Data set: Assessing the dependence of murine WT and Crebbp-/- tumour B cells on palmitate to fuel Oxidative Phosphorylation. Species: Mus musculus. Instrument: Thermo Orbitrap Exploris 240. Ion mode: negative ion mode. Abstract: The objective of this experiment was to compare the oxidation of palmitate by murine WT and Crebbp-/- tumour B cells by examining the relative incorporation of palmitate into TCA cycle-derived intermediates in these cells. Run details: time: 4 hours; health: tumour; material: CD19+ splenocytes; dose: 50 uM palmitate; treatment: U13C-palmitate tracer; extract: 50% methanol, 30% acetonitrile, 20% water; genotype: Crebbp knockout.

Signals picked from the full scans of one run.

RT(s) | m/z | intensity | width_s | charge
582 | 265.148 | 5.3e4 | 62 | -
582 | 296.895 | 5.2e4 | 43 | -
582 | 652.801 | 3.9e4 | 33 | -
583 | 216.928 | 6.3e5 | 102 | -
583 | 623.970 | 1.5e5 | 39 | -
583 | 176.010 | 4.6e4 | 144 | -
583 | 426.013 | 4.5e4 | 10 | -
584 | 532.841 | 1.9e5 | 40 | -
584 | 643.944 | 6.1e4 | 26 | -
584 | 646.782 | 5.3e4 | 31 | -
584 | 554.823 | 4.9e4 | 37 | -
585 | 362.051 | 6.3e5 | 9 | 1
585 | 460.028 | 1.7e5 | 8 | -
586 | 198.918 | 2.7e5 | 62 | -
586 | 200.986 | 9.6e4 | 56 | -
586 | 558.004 | 6.8e4 | 9 | -
586 | 423.161 | 5.2e4 | 54 | -
586 | 655.982 | 4.2e4 | 8 | -
586 | 185.112 | 3.9e4 | 145 | -
586 | 843.870 | 3.6e4 | 26 | -
587 | 405.001 | 2.8e5 | 19 | -
587 | 352.890 | 1.5e5 | 36 | -
587 | 356.861 | 1.1e5 | 52 | -
587 | 314.893 | 8.5e4 | 34 | -
587 | 598.949 | 6.2e4 | 18 | -
587 | 236.984 | 1.2e5 | 42 | -
587 | 335.879 | 6.9e4 | 39 | -
587 | 216.916 | 6.5e4 | 51 | -
587 | 620.931 | 4.8e4 | 19 | -
588 | 394.846 | 1.8e5 | 33 | -
588 | 548.805 | 5.9e4 | 32 | -
588 | 282.995 | 4.9e4 | 214 | -
588 | 198.992 | 4.3e4 | 84 | -
589 | 256.910 | 5.8e4 | 32 | -
589 | 522.954 | 4.4e4 | 17 | -
590 | 500.972 | 3.7e5 | 15 | 1
590 | 434.864 | 1.6e5 | 50 | -
590 | 336.888 | 1.6e5 | 95 | -
590 | 136.991 | 1.1e5 | 112 | -
590 | 406.005 | 1.0e5 | 18 | -
590 | 454.976 | 7.0e4 | 6 | -
591 | 259.022 | 3.2e5 | 8 | -
591 | 356.999 | 2.4e5 | 7 | -
591 | 259.013 | 5.8e4 | 24 | -
591 | 393.011 | 5.3e4 | 17 | -
592 | 276.895 | 6.0e4 | 123 | -
592 | 545.968 | 4.9e4 | 46 | -
592 | 645.953 | 3.6e4 | 42 | -
593 | 450.829 | 6.8e4 | 46 | -
593 | 652.047 | 5.4e4 | 8 | -
593 | 745.892 | 5.2e4 | 38 | -
593 | 325.000 | 3.9e4 | 6 | -
593 | 466.001 | 3.9e4 | 65 | -
594 | 184.986 | 5.7e5 | 7 | 1
594 | 168.981 | 1.8e5 | 14 | -
594 | 282.963 | 7.0e4 | 7 | -
594 | 574.797 | 4.8e4 | 39 | -
594 | 342.929 | 4.6e4 | 7 | -
594 | 262.963 | 4.1e4 | 5 | -
594 | 715.099 | 3.9e4 | 42 | -
595 | 236.903 | 3.9e5 | 47 | -
595 | 309.061 | 7.0e4 | 142 | -
595 | 282.953 | 5.2e4 | 14 | -
595 | 303.083 | 3.6e4 | 4 | -
596 | 525.993 | 1.5e5 | 47 | -
597 | 314.880 | 3.0e5 | 37 | -
597 | 701.943 | 7.3e4 | 21 | -
597 | 96.972 | 6.3e4 | 26 | -
597 | 456.846 | 3.9e4 | 46 | -
597 | 645.923 | 3.7e4 | 25 | -
598 | 255.913 | 8.2e4 | 35 | -
598 | 256.917 | 4.4e4 | 28 | -
598 | 118.999 | 3.8e4 | 62 | -
599 | 603.966 | 2.5e5 | 24 | -
600 | 625.948 | 1.3e5 | 29 | -
600 | 723.910 | 8.0e4 | 34 | -
600 | 296.869 | 6.3e4 | 20 | -
600 | 332.891 | 4.3e4 | 40 | -
600 | 392.857 | 4.0e4 | 36 | -
600 | 511.005 | 9.3e4 | 39 | -
600 | 723.925 | 8.0e4 | 20 | -
602 | 527.958 | 2.9e5 | 47 | 1
602 | 272.924 | 4.6e4 | 27 | -
603 | 625.934 | 1.0e5 | 39 | -
603 | 543.935 | 5.2e4 | 36 | -
604 | 641.912 | 4.7e4 | 26 | -
604 | 604.969 | 4.1e4 | 27 | -
604 | 617.122 | 3.8e4 | 83 | -
605 | 232.893 | 9.5e4 | 120 | -
605 | 292.914 | 4.4e4 | 13 | -
606 | 174.937 | 6.0e5 | 20 | -
606 | 387.035 | 2.9e5 | 7 | 1
606 | 272.883 | 1.9e5 | 5 | -
606 | 263.475 | 1.2e5 | 37 | 2
606 | 196.923 | 1.0e5 | 9 | -
606 | 314.896 | 7.0e4 | 7 | -
607 | 289.068 | 2.8e5 | 7 | 1
607 | 387.044 | 1.3e5 | 7 | -
607 | 196.885 | 1.1e5 | 6 | -
607 | 136.962 | 9.5e4 | 166 | -
608 | 180.981 | 8.4e4 | 32 | -
608 | 271.057 | 7.8e4 | 8 | -
608 | 647.915 | 4.7e4 | 62 | -
609 | 294.906 | 4.0e4 | 95 | -
609 | 220.900 | 3.8e4 | 106 | -
610 | 402.011 | 2.5e5 | 21 | 1
610 | 236.023 | 6.4e4 | 8 | -
610 | 314.961 | 5.7e4 | 41 | -
611 | 529.954 | 4.5e4 | 30 | -
613 | 118.952 | 1.5e5 | 179 | -
613 | 744.084 | 7.0e4 | 9 | -
614 | 88.988 | 2.5e5 | 27 | -
614 | 588.075 | 1.8e5 | 8 | 1
614 | 371.538 | 5.5e4 | 9 | -
614 | 234.914 | 1.2e5 | 31 | -
614 | 228.921 | 4.7e4 | 12 | -
615 | 428.016 | 1.7e5 | 142 | -
615 | 123.946 | 1.2e5 | 5 | -
615 | 611.145 | 9.0e4 | 11 | -
617 | 197.895 | 2.8e5 | 7 | 1
617 | 178.884 | 1.7e5 | 7 | -
617 | 296.820 | 1.1e5 | 5 | -
617 | 352.850 | 1.1e5 | 7 | -
617 | 294.831 | 1.0e5 | 5 | -
617 | 275.872 | 1.0e5 | 7 | -
617 | 216.854 | 9.9e4 | 5 | -
617 | 350.860 | 9.7e4 | 5 | -
617 | 354.839 | 8.0e4 | 6 | -
617 | 198.893 | 8.0e4 | 6 | -
617 | 192.911 | 7.9e4 | 6 | -
617 | 273.883 | 6.2e4 | 6 | -
617 | 186.965 | 3.8e4 | 12 | -
618 | 274.872 | 6.1e5 | 7 | -
618 | 272.883 | 3.8e5 | 4 | -
618 | 195.906 | 2.5e5 | 7 | -
618 | 312.891 | 5.4e4 | 16 | -
619 | 138.971 | 4.6e5 | 8 | -
619 | 98.967 | 1.3e5 | 36 | -
619 | 527.970 | 7.8e4 | 69 | -
620 | 166.975 | 2.6e5 | 7 | -
620 | 176.926 | 8.2e4 | 6 | -
620 | 244.952 | 5.4e4 | 7 | -
621 | 264.942 | 3.9e5 | 6 | -
621 | 236.893 | 7.2e4 | 11 | -
621 | 350.892 | 5.6e4 | 13 | -
621 | 175.937 | 5.2e4 | 15 | -
621 | 334.870 | 4.1e4 | 9 | -
621 | 261.073 | 3.7e4 | 4 | -
622 | 254.904 | 4.1e5 | 11 | -
622 | 272.914 | 1.8e5 | 12 | -
622 | 434.853 | 6.8e4 | 37 | -
622 | 118.942 | 6.7e4 | 8 | -
622 | 332.881 | 6.0e4 | 11 | -
622 | 238.901 | 5.4e4 | 10 | -
623 | 196.885 | 5.9e5 | 4 | -
623 | 196.923 | 3.2e5 | 6 | -
623 | 98.956 | 3.0e5 | 10 | -
623 | 216.919 | 2.9e5 | 11 | -
623 | 216.909 | 2.0e5 | 7 | -
623 | 195.927 | 6.0e4 | 6 | -
623 | 288.987 | 5.8e4 | 10 | -
623 | 97.960 | 5.4e4 | 8 | -
623 | 247.057 | 5.0e4 | 7 | -
623 | 428.838 | 5.0e4 | 11 | -
623 | 232.884 | 4.4e4 | 10 | -
623 | 79.957 | 4.0e4 | 313 | -
624 | 308.048 | 3.2e5 | 10 | -
624 | 314.896 | 1.8e5 | 8 | -
624 | 428.006 | 7.2e4 | 15 | -
624 | 525.983 | 5.4e4 | 16 | -
624 | 330.861 | 4.3e4 | 11 | -
624 | 292.914 | 3.8e4 | 10 | -
625 | 252.915 | 1.7e5 | 21 | -
625 | 165.058 | 9.7e4 | 54 | -
625 | 336.878 | 8.6e4 | 8 | -
625 | 406.025 | 6.6e4 | 9 | -
625 | 285.963 | 3.8e4 | 18 | -
626 | 348.903 | 1.6e5 | 28 | -
626 | 114.934 | 4.3e4 | 7 | -
627 | 274.872 | 5.4e5 | 16 | -
627 | 272.883 | 3.2e5 | 5 | -
627 | 270.925 | 2.0e5 | 24 | -
627 | 197.895 | 1.8e5 | 9 | -
627 | 275.872 | 1.1e5 | 4 | -
627 | 178.884 | 1.1e5 | 8 | -
627 | 185.902 | 8.2e4 | 7 | -
627 | 87.036 | 5.7e4 | 7 | -
628 | 129.019 | 5.6e5 | 10 | -
628 | 176.019 | 4.8e5 | 7 | -
628 | 174.013 | 4.0e5 | 7 | -
628 | 177.023 | 3.2e5 | 7 | -
628 | 130.023 | 2.5e5 | 7 | -
628 | 131.026 | 2.2e5 | 7 | -
628 | 132.029 | 1.5e5 | 7 | -
628 | 178.026 | 1.3e5 | 7 | -
628 | 111.009 | 1.3e5 | 10 | -
628 | 117.929 | 9.8e4 | 9 | -
628 | 123.946 | 7.8e4 | 8 | -
628 | 112.012 | 6.1e4 | 7 | -
628 | 113.016 | 5.8e4 | 7 | -
628 | 179.029 | 5.3e4 | 7 | -
628 | 86.033 | 1.1e5 | 7 | -
628 | 133.033 | 7.7e4 | 7 | -
629 | 330.892 | 4.3e4 | 38 | -
629 | 443.981 | 3.8e4 | 118 | -
631 | 358.869 | 4.5e4 | 99 | -
631 | 456.846 | 4.3e4 | 49 | -
631 | 336.876 | 4.0e4 | 29 | -
632 | 547.975 | 5.3e4 | 68 | -
632 | 640.140 | 4.1e4 | 7 | -
635 | 290.968 | 1.1e5 | 9 | -
637 | 314.880 | 2.2e5 | 37 | -
637 | 209.030 | 1.2e5 | 68 | -
637 | 189.040 | 4.2e4 | 19 | -
638 | 539.994 | 3.6e4 | 24 | -
639 | 272.883 | 4.7e5 | 4 | -
639 | 117.929 | 2.6e5 | 6 | -
639 | 604.070 | 1.1e5 | 8 | -
640 | 442.017 | 4.3e5 | 24 | 1
640 | 154.966 | 1.5e5 | 11 | -
641 | 175.025 | 4.8e4 | 14 | -
642 | 447.034 | 3.6e4 | 32 | -
643 | 117.929 | 2.6e5 | 4 | -
643 | 98.967 | 1.4e5 | 281 | -
644 | 175.946 | 3.8e4 | 65 | -
645 | 350.860 | 2.5e5 | 7 | -
645 | 192.911 | 2.3e5 | 5 | -
645 | 273.883 | 2.0e5 | 4 | -
645 | 196.903 | 9.6e4 | 7 | -
645 | 199.061 | 3.6e4 | 251 | -
645 | 313.004 | 5.5e4 | 62 | -
648 | 483.965 | 5.3e4 | 36 | -
648 | 325.916 | 4.8e4 | 8 | -
648 | 247.938 | 4.8e4 | 7 | -
649 | 139.007 | 3.9e5 | 98 | -
649 | 326.916 | 1.1e5 | 8 | -
649 | 328.920 | 1.0e5 | 8 | -
649 | 324.914 | 9.4e4 | 8 | -
649 | 250.942 | 9.4e4 | 8 | -
649 | 246.936 | 7.1e4 | 8 | -
649 | 484.968 | 4.1e4 | 34 | -
649 | 180.952 | 3.9e4 | 162 | -
650 | 248.939 | 8.2e4 | 9 | -
651 | 226.987 | 7.8e4 | 506 | -
652 | 165.058 | 8.7e4 | 8 | -
652 | 504.931 | 4.3e4 | 46 | -
654 | 482.961 | 2.4e5 | 44 | -
654 | 238.910 | 1.4e5 | 142 | -
656 | 174.947 | 6.4e5 | 83 | -
656 | 312.891 | 1.5e5 | 51 | -
657 | 312.972 | 7.7e4 | 78 | -
657 | 172.993 | 4.3e4 | 96 | -
657 | 390.949 | 4.1e4 | 75 | -
657 | 229.072 | 4.1e4 | 207 | -
658 | 116.983 | 1.2e5 | 37 | -
658 | 149.009 | 8.1e4 | 103 | -
659 | 78.959 | 5.1e5 | 18 | -
659 | 187.996 | 7.2e4 | 59 | -
660 | 330.902 | 1.6e5 | 29 | -
660 | 165.058 | 8.4e4 | 10 | -
660 | 254.875 | 7.9e4 | 133 | -
660 | 198.954 | 3.7e4 | 186 | -
661 | 234.914 | 2.5e5 | 72 | -
663 | 117.929 | 2.7e5 | 5 | -
663 | 193.026 | 2.7e5 | 6 | -
663 | 114.934 | 1.3e5 | 9 | -
663 | 143.916 | 3.6e4 | 8 | -
665 | 348.912 | 7.6e4 | 48 | -
665 | 195.051 | 3.7e4 | 152 | -
666 | 252.924 | 3.6e5 | 78 | -
666 | 386.035 | 3.9e4 | 100 | -
667 | 152.927 | 8.8e4 | 178 | -
668 | 248.023 | 5.5e4 | 13 | -
669 | 461.160 | 4.3e4 | 187 | -
669 | 519.145 | 4.8e4 | 129 | -
669 | 339.200 | 3.8e4 | 83 | -
671 | 193.026 | 4.6e5 | 10 | -
671 | 194.030 | 2.4e5 | 62 | -
671 | 205.035 | 1.4e5 | 86 | -
671 | 196.036 | 6.8e4 | 61 | -
672 | 579.027 | 2.9e5 | 9 | 1
672 | 165.058 | 8.8e4 | 9 | -
672 | 184.986 | 5.4e4 | 58 | -
673 | 117.929 | 4.0e5 | 4 | -
673 | 192.911 | 2.9e5 | 4 | -
673 | 273.883 | 2.2e5 | 4 | -
673 | 350.860 | 1.8e5 | 6 | -
673 | 114.934 | 1.6e5 | 4 | -
673 | 196.903 | 1.4e5 | 4 | -
673 | 118.918 | 8.0e4 | 6 | -
673 | 316.888 | 4.2e4 | 32 | -
674 | 175.016 | 4.2e4 | 27 | -
675 | 173.009 | 7.8e4 | 21 | -
675 | 136.950 | 5.0e4 | 208 | -
676 | 195.033 | 1.5e5 | 80 | -
678 | 193.026 | 4.8e5 | 7 | -
678 | 78.959 | 4.3e5 | 11 | -
678 | 192.023 | 2.2e5 | 62 | -
678 | 253.924 | 4.4e4 | 58 | -
679 | 481.977 | 5.0e4 | 59 | -
680 | 165.058 | 8.4e4 | 6 | -
682 | 294.868 | 4.8e4 | 111 | -
684 | 195.906 | 6.4e5 | 4 | -
684 | 272.883 | 6.0e5 | 4 | -
684 | 117.929 | 2.3e5 | 4 | -
684 | 192.911 | 1.9e5 | 4 | -
684 | 273.883 | 9.6e4 | 4 | -
684 | 350.860 | 8.7e4 | 8 | -
685 | 165.058 | 7.9e4 | 8 | -
688 | 78.959 | 4.1e5 | 81 | -
690 | 170.997 | 6.8e5 | 11 | -
691 | 286.013 | 2.2e5 | 146 | -
691 | 449.998 | 7.2e4 | 97 | -
691 | 196.929 | 7.0e4 | 126 | -
692 | 158.944 | 1.2e5 | 124 | -
693 | 272.883 | 4.3e5 | 4 | -
693 | 117.929 | 2.3e5 | 7 | -
693 | 114.934 | 1.0e5 | 7 | -
694 | 165.058 | 8.9e4 | 8 | -
695 | 307.995 | 9.5e4 | 116 | -
698 | 215.056 | 5.5e4 | 159 | -
701 | 165.058 | 9.0e4 | 6 | -
701 | 260.892 | 6.5e4 | 125 | -
703 | 193.026 | 3.9e5 | 7 | -
703 | 192.920 | 1.4e5 | 244 | -
703 | 541.127 | 4.6e4 | 120 | -
708 | 170.997 | 6.5e5 | 5 | -
708 | 165.019 | 1.2e5 | 254 | -
708 | 165.058 | 8.4e4 | 6 | -
709 | 91.022 | 5.3e5 | 298 | -
710 | 117.929 | 2.6e5 | 4 | -
710 | 192.911 | 2.4e5 | 4 | -
710 | 273.883 | 1.5e5 | 4 | -
710 | 114.934 | 1.3e5 | 4 | -
710 | 196.903 | 1.2e5 | 5 | -
710 | 209.009 | 3.9e4 | 13 | -
713 | 272.992 | 8.2e4 | 12 | -
714 | 193.026 | 4.1e5 | 18 | -
716 | 170.997 | 6.1e5 | 15 | -
716 | 165.058 | 9.6e4 | 12 | -
716 | 162.960 | 5.0e4 | 65 | -
716 | 521.983 | 7.6e4 | 56 | -
716 | 320.062 | 4.9e4 | 11 | -
719 | 176.942 | 7.8e4 | 125 | -
724 | 165.058 | 8.4e4 | 9 | -
725 | 117.929 | 3.8e5 | 4 | -
725 | 192.911 | 3.0e5 | 4 | -
725 | 114.934 | 1.6e5 | 4 | -
725 | 273.883 | 1.4e5 | 4 | -
725 | 196.903 | 1.2e5 | 4 | -
725 | 232.925 | 1.0e5 | 10 | -
725 | 118.927 | 1.0e5 | 6 | -
725 | 316.888 | 5.2e4 | 10 | -
727 | 193.026 | 3.9e5 | 51 | -
727 | 201.077 | 5.2e4 | 326 | -
727 | 243.087 | 3.9e4 | 285 | -
729 | 81.046 | 5.8e5 | 4 | -
729 | 162.960 | 5.3e4 | 31 | -
732 | 145.098 | 5.7e4 | 13 | -
735 | 377.142 | 8.0e4 | 223 | -
736 | 81.046 | 5.9e5 | 13 | -
737 | 165.058 | 8.4e4 | 17 | -
738 | 112.937 | 5.7e4 | 14 | -
739 | 345.009 | 1.1e5 | 176 | -
743 | 272.883 | 7.2e5 | 4 | -
743 | 117.929 | 5.1e5 | 4 | -
743 | 192.911 | 2.6e5 | 4 | -
743 | 114.934 | 2.4e5 | 4 | -
743 | 118.927 | 1.4e5 | 9 | -
743 | 273.883 | 1.3e5 | 5 | -
743 | 196.903 | 9.8e4 | 5 | -
743 | 196.905 | 7.3e4 | 9 | -
744 | 196.976 | 9.2e4 | 9 | -
744 | 268.071 | 6.7e4 | 198 | -
744 | 235.954 | 6.6e4 | 62 | -
746 | 81.046 | 5.9e5 | 22 | -
749 | 386.182 | 3.7e4 | 174 | -
750 | 98.025 | 4.9e5 | 139 | -
751 | 172.958 | 5.8e5 | 91 | -
751 | 224.093 | 3.6e4 | 330 | -
752 | 169.098 | 2.7e5 | 227 | 1
752 | 227.092 | 4.9e4 | 306 | -
752 | 482.169 | 4.3e4 | 14 | -
752 | 127.051 | 3.7e4 | 296 | -
752 | 156.078 | 3.6e4 | 13 | -
753 | 271.081 | 1.6e5 | 13 | -
753 | 154.947 | 1.1e5 | 155 | -
753 | 213.084 | 6.1e4 | 12 | -
753 | 504.151 | 5.7e4 | 14 | -
753 | 335.026 | 3.7e4 | 12 | -
754 | 195.086 | 3.6e5 | 12 | 1
754 | 131.083 | 2.6e5 | 11 | -
754 | 293.063 | 2.2e5 | 12 | -
754 | 384.192 | 2.0e5 | 12 | 1
754 | 235.079 | 1.2e5 | 12 | -
754 | 362.148 | 1.1e5 | 12 | -
754 | 229.062 | 1.1e5 | 11 | -
754 | 369.198 | 9.6e4 | 9 | 1
754 | 178.060 | 9.3e4 | 13 | -
754 | 315.045 | 8.9e4 | 13 | -
